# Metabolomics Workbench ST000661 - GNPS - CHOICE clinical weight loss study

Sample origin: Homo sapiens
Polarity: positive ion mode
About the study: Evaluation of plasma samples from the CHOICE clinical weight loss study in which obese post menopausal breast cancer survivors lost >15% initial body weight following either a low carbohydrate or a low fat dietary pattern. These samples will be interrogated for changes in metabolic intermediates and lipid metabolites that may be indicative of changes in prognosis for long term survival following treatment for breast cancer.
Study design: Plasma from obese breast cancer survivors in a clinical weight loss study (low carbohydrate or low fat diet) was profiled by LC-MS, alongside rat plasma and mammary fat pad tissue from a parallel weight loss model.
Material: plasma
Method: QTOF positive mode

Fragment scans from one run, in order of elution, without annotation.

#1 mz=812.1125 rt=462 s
<pre>
'809.6527' '315'
'752.5826' '798'
'628.5752' '804'
'627.5914' '208'
'617.9935' '275'
'441.9882' '58'
'184.0762' '999'
</pre>

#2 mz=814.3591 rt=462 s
<pre>
'812.0932' '27'
'811.1209' '35'
'811.0898' '52'
'796.6741' '31'
'795.6672' '112'
'185.0759' '28'
'184.0736' '999'
'124.9996' '82'
'86.0974' '23'
</pre>

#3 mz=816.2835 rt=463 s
<pre>
'814.7039' '46'
'814.6757' '46'
'186.0804' '69'
'185.0761' '241'
'184.0740' '999'
'125.0002' '54'
</pre>

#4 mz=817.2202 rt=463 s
<pre>
'813.6876' '130'
'186.0816' '92'
'185.0762' '274'
'184.0737' '999'
</pre>

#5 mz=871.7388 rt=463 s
<pre>
'813.6832' '999'
'812.5831' '33'
'811.0903' '22'
'184.0744' '174'
</pre>

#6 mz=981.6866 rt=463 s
<pre>
'787.6677' '999'
'184.0732' '121'
</pre>

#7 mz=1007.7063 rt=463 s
<pre>
'1007.7114' '191'
'813.6840' '999'
'795.6622' '26'
'184.0740' '135'
</pre>

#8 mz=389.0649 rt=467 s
<pre>
'389.0627' '37'
'371.0554' '150'
'195.0362' '999'
'152.9896' '24'
'134.9796' '54'
'116.9687' '352'
</pre>

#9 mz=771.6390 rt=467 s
<pre>
'771.6332' '999'
'753.6284' '142'
'710.5840' '54'
'630.6205' '866'
'612.6127' '240'
'264.2668' '85'
'184.0711' '19'
</pre>

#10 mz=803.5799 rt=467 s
<pre>
'803.5797' '999'
'784.7305' '20'
'760.5317' '120'
'716.4507' '39'
'375.2128' '84'
'186.0771' '101'
'185.8211' '39'
'185.0860' '20'
'185.0759' '131'
'184.0727' '908'
'125.0010' '47'
</pre>

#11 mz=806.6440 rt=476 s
<pre>
'806.6418' '999'
'804.0796' '14'
'789.6745' '6'
'747.6151' '11'
'747.4815' '19'
'665.5835' '18'
'623.6226' '10'
'623.4902' '6'
'601.5115' '6'
'446.3342' '11'
'361.2743' '10'
'186.0777' '11'
'185.0770' '8'
'184.0727' '138'
</pre>

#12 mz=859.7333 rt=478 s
<pre>
'859.7282' '999'
'852.6707' '23'
'841.7124' '22'
'801.6823' '883'
'800.5365' '33'
'764.4985' '43'
'195.0468' '32'
'184.0738' '472'
'125.0035' '32'
</pre>

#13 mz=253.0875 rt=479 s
<pre>
'253.0901' '80'
'195.0361' '999'
'152.9927' '42'
'134.9785' '64'
'116.9686' '701'
'114.9524' '27'
'88.9369' '24'
'59.0640' '427'
</pre>

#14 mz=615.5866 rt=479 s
<pre>
'598.5324' '48'
'580.5276' '999'
'579.5236' '89'
'578.6891' '38'
'578.5228' '88'
'342.2992' '122'
'341.2967' '207'
'340.2948' '136'
'339.2839' '56'
'316.2838' '72'
'315.2795' '140'
'314.2784' '144'
'313.2729' '92'
</pre>

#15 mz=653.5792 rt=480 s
<pre>
'653.5711' '999'
'617.5945' '94'
'59.0641' '250'
</pre>

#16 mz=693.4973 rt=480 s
<pre>
'693.4993' '999'
'633.4741' '706'
'395.2743' '28'
'377.2363' '40'
'339.2197' '74'
'321.2094' '497'
'295.1922' '119'
</pre>

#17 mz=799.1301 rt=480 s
<pre>
'799.1390' '40'
'781.0912' '71'
'605.0744' '430'
'587.0754' '22'
'587.0531' '77'
'411.0467' '999'
'393.0339' '50'
'217.0182' '623'
</pre>

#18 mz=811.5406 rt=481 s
<pre>
'811.5409' '470'
'793.6776' '144'
'752.5914' '38'
'631.6276' '26'
'631.6132' '29'
'617.5098' '999'
'613.5930' '31'
'217.0176' '482'
'184.0731' '145'
</pre>

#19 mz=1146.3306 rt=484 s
<pre>
'1146.3240' '999'
'1111.2876' '131'
'651.1709' '13'
'643.5224' '27'
'519.1325' '38'
'503.1232' '13'
'503.1020' '22'
'445.1209' '96'
'429.0891' '109'
'371.1031' '92'
'355.0675' '109'
'341.0175' '30'
'281.0493' '25'
'221.0816' '14'
</pre>

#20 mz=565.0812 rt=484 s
<pre>
'565.0856' '71'
'371.0544' '999'
'353.0433' '27'
'329.0076' '154'
'310.9968' '40'
'268.9528' '34'
'195.0363' '250'
'116.9685' '35'
</pre>

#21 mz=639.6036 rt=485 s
<pre>
'622.5497' '50'
'604.5369' '999'
'342.3087' '28'
'341.3059' '23'
'340.2928' '264'
'339.2894' '225'
'338.2747' '22'
'337.2725' '21'
</pre>

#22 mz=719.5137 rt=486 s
<pre>
'719.5173' '999'
'659.4935' '491'
'395.2774' '26'
'369.3478' '13'
'339.2206' '24'
'321.2083' '441'
'319.1941' '141'
'195.0356' '18'
'184.0790' '15'
'184.0707' '27'
'179.0020' '26'
</pre>

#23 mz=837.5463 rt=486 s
<pre>
'837.5543' '234'
'835.0707' '42'
'778.6080' '999'
'654.6154' '557'
'643.5852' '105'
'643.5261' '654'
'641.4969' '24'
'217.0179' '210'
</pre>

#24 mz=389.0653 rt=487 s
<pre>
'389.0662' '45'
'371.0534' '165'
'195.0360' '999'
'152.9894' '24'
'134.9798' '44'
'116.9687' '347'
</pre>

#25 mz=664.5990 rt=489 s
<pre>
'664.5939' '863'
'647.5698' '197'
'646.6108' '360'
'629.5779' '103'
'629.5455' '999'
'608.3942' '157'
'552.3238' '260'
'496.2642' '212'
'440.2022' '76'
'367.3173' '464'
'365.3041' '308'
'339.2899' '278'
'337.2771' '227'
'264.2640' '152'
</pre>

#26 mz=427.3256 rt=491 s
<pre>
'427.3314' '999'
'418.3216' '383'
'264.2664' '62'
'184.0763' '27'
'162.9496' '302'
'93.0724' '57'
'67.0692' '65'
</pre>

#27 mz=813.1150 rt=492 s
<pre>
'618.9960' '814'
'617.9979' '407'
'265.2678' '799'
'184.0728' '999'
</pre>

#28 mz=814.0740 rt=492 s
<pre>
'795.6765' '84'
'184.0734' '999'
'125.0064' '50'
</pre>

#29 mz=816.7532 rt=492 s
<pre>
'814.1107' '79'
'798.6923' '92'
'185.0762' '245'
'184.0737' '999'
'125.0002' '35'
</pre>

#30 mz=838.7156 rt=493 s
<pre>
'836.0178' '34'
'779.6110' '999'
'778.6061' '95'
'655.6179' '493'
'654.6152' '80'
</pre>

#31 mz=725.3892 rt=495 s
<pre>
'666.4891' '214'
'665.1260' '143'
'665.0351' '285'
'665.0037' '999'
'664.9802' '143'
'621.0364' '414'
'603.0263' '153'
'531.0104' '255'
'448.9902' '410'
'427.0111' '300'
</pre>

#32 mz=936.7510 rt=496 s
<pre>
'936.7486' '177'
'878.6979' '999'
'184.0738' '81'
</pre>

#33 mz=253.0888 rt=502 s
<pre>
'253.0890' '96'
'195.0365' '999'
'152.9895' '38'
'134.9792' '68'
'116.9689' '779'
'114.9532' '40'
'88.9385' '28'
'59.0647' '474'
</pre>

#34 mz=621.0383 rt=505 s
<pre>
'621.0375' '999'
'603.0267' '406'
'561.0203' '20'
'542.9326' '19'
'516.9122' '40'
'445.0207' '106'
'427.0650' '38'
'427.0102' '834'
'366.9509' '43'
'342.9130' '31'
'324.9108' '219'
'232.9838' '117'
'148.8872' '40'
'146.8750' '35'
</pre>

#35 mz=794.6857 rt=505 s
<pre>
'794.6838' '999'
'759.6432' '20'
'699.2675' '16'
'632.6379' '18'
'616.6371' '24'
'614.6212' '57'
'605.5300' '9'
'577.5160' '14'
'503.4073' '22'
'477.3962' '29'
'282.2853' '13'
'264.2677' '126'
'250.2482' '15'
'184.0734' '46'
</pre>

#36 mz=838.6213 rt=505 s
<pre>
'838.6208' '405'
'779.6084' '142'
'761.5037' '23'
'655.6201' '56'
'644.5934' '999'
'217.0174' '81'
</pre>

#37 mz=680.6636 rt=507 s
<pre>
'680.6647' '999'
'678.5216' '31'
'670.6057' '169'
'670.5767' '9'
'663.4570' '89'
'662.6648' '22'
'662.6321' '9'
'607.3970' '13'
'604.6373' '13'
'604.5961' '77'
'551.3214' '8'
'264.2727' '11'
'59.0643' '149'
</pre>

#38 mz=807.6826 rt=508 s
<pre>
'807.6802' '999'
'790.6524' '114'
'748.5174' '53'
'747.5938' '69'
'670.6098' '40'
'624.5717' '60'
'578.5139' '122'
'534.4189' '197'
'533.4210' '114'
'508.4053' '131'
'507.4068' '90'
'185.0774' '77'
'184.0714' '312'
'59.0646' '41'
</pre>

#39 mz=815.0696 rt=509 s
<pre>
'815.0707' '371'
'797.0551' '654'
'652.6524' '25'
'621.0397' '851'
'603.0269' '999'
'500.9246' '21'
'445.0283' '42'
'427.0098' '519'
'411.0405' '33'
'324.9043' '47'
'184.0734' '57'
</pre>

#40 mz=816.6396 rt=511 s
<pre>
'798.6762' '24'
'781.5525' '24'
'758.5796' '120'
'757.5113' '77'
'747.5167' '62'
'654.6743' '29'
'653.6507' '29'
'604.6143' '42'
'604.0560' '48'
'195.0351' '454'
'185.0762' '104'
'184.0737' '999'
'124.9996' '36'
</pre>

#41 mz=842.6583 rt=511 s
<pre>
'842.6517' '674'
'782.5821' '27'
'747.2637' '104'
'701.6365' '100'
'195.0357' '999'
'184.0738' '204'
'116.9689' '122'
</pre>

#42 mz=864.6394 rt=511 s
<pre>
'864.6345' '157'
'804.4602' '28'
'670.6097' '999'
'217.0170' '58'
'184.0733' '20'
</pre>

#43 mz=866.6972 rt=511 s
<pre>
'866.7001' '999'
'808.5850' '67'
'807.6481' '22'
'807.6312' '7'
'806.5901' '7'
'683.6354' '14'
'672.6156' '147'
'672.5478' '20'
'671.6281' '14'
'671.5934' '20'
'670.6158' '14'
'438.4258' '11'
'184.0737' '119'
'125.0000' '10'
</pre>

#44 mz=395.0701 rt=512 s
<pre>
'395.0736' '519'
'294.0117' '56'
'201.0432' '999'
'158.9965' '23'
'140.9905' '149'
'98.9418' '49'
</pre>

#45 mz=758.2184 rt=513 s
<pre>
'758.2192' '999'
'755.8311' '7'
'503.1063' '139'
'429.0892' '85'
'415.0365' '64'
'355.0688' '51'
'341.0174' '81'
'326.9658' '17'
'299.0624' '12'
'295.1053' '11'
'281.0504' '166'
'221.0841' '35'
'207.0321' '16'
'147.0661' '19'
</pre>

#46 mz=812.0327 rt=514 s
<pre>
'812.0338' '283'
'618.0047' '999'
'575.9564' '34'
'515.8954' '39'
'441.9848' '125'
'339.8870' '21'
</pre>

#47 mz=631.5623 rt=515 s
<pre>
'631.5615' '278'
'629.6262' '53'
'613.6081' '275'
'601.6220' '34'
'601.5983' '52'
'281.2702' '99'
'280.2620' '133'
'265.2731' '104'
'264.2682' '114'
'263.2555' '734'
'262.2533' '999'
'252.2678' '34'
'251.2549' '48'
'250.2516' '89'
</pre>

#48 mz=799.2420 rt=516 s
<pre>
'781.0766' '91'
'605.0724' '308'
'587.0535' '186'
'411.0448' '999'
'393.0354' '28'
'217.0173' '529'
</pre>

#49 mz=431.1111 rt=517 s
<pre>
'431.1120' '50'
'237.0825' '999'
'195.0357' '665'
'134.9792' '31'
'116.9682' '209'
</pre>

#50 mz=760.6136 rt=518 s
<pre>
'758.1616' '43'
'430.3296' '47'
'186.0766' '29'
'185.0770' '44'
'184.0736' '999'
</pre>

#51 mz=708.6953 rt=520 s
<pre>
'684.6238' '999'
'59.0713' '47'
'59.0647' '141'
</pre>

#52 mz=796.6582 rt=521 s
<pre>
'796.6666' '559'
'761.5458' '173'
'747.4836' '171'
'736.5977' '212'
'735.5854' '127'
'579.5219' '339'
'558.4637' '999'
'540.4620' '283'
'530.4708' '144'
'530.4333' '824'
'523.3998' '233'
'512.4266' '142'
'497.3746' '419'
'184.0736' '320'
</pre>

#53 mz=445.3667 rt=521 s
<pre>
'445.3616' '999'
'341.0155' '273'
'195.0384' '69'
'147.0658' '40'
'57.0708' '50'
</pre>

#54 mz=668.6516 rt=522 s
<pre>
'668.6490' '999'
'650.6656' '123'
'650.6375' '259'
'368.3813' '39'
'300.2953' '37'
'297.2752' '43'
'282.2812' '59'
'265.2701' '12'
'264.2701' '36'
'59.0674' '6'
</pre>

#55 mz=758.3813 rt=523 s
<pre>
'758.3822' '999'
'503.1000' '77'
'429.0894' '40'
'415.0372' '39'
'281.0528' '167'
'221.0829' '23'
'207.0354' '18'
'184.0739' '345'
'147.0666' '14'
</pre>

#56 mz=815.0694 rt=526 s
<pre>
'815.0666' '432'
'797.0564' '646'
'621.0385' '999'
'603.0284' '979'
'445.0199' '43'
'427.0107' '557'
'324.9081' '60'
'232.9835' '23'
</pre>

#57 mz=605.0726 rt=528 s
<pre>
'605.0685' '197'
'587.0653' '51'
'587.0452' '92'
'545.0130' '37'
'411.0467' '864'
'217.0180' '999'
</pre>

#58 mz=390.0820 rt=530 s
<pre>
'372.0571' '359'
'330.0110' '38'
'329.0070' '31'
'196.0393' '984'
'195.0358' '999'
'152.9895' '35'
'135.9843' '24'
'134.9785' '74'
'117.9722' '174'
'116.9688' '517'
</pre>

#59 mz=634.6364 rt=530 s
<pre>
'634.6404' '999'
'617.4396' '13'
'616.6285' '195'
'284.2830' '12'
'283.2834' '42'
'282.2747' '20'
'279.2886' '63'
'278.2828' '42'
'268.3013' '23'
'266.2759' '83'
'265.2702' '132'
'264.2845' '36'
'264.2679' '88'
'252.2631' '11'
</pre>

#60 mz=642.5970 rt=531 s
<pre>
'642.6018' '269'
'625.5753' '26'
'607.5632' '999'
'341.3030' '450'
</pre>
